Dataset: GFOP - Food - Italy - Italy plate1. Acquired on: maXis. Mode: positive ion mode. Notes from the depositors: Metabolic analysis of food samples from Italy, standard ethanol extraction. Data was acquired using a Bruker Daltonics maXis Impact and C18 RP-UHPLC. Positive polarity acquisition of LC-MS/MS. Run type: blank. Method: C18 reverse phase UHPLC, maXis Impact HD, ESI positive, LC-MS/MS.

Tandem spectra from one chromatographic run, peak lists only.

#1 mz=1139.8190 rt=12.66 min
BIG PEAKS [over 40%]: 1139.815. MID-SIZE PEAKS [10 to 40%]: 309.278 1136.313 1136.816 1137.308. SMALL PEAKS [up to 10%]: 265.249 310.284 1135.815 1138.313.

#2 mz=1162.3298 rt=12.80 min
BIG PEAKS [over 40%]: 1162.330. MID-SIZE PEAKS [10 to 40%]: 309.279. SMALL PEAKS [up to 10%]: 265.254 310.280 1159.336 1159.860 1160.357.

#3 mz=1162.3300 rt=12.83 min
BIG PEAKS [over 40%]: 1162.329. MID-SIZE PEAKS [10 to 40%]: 309.278. SMALL PEAKS [up to 10%]: 265.251 310.280 1159.336 1159.853 1160.360 1160.813.

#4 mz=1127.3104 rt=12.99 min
BIG PEAKS [over 40%]: 1127.311. MID-SIZE PEAKS [10 to 40%]: 309.277. SMALL PEAKS [up to 10%]: 283.264 310.279.

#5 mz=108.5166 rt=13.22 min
BIG PEAKS [over 40%]: 57.937 88.005 97.009 101.948. MID-SIZE PEAKS [10 to 40%]: 98.961 99.947 102.956 106.015.

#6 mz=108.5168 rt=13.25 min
BIG PEAKS [over 40%]: 57.936 87.005 90.947 97.009 99.947. MID-SIZE PEAKS [10 to 40%]: 72.937 88.003 101.951 106.013.
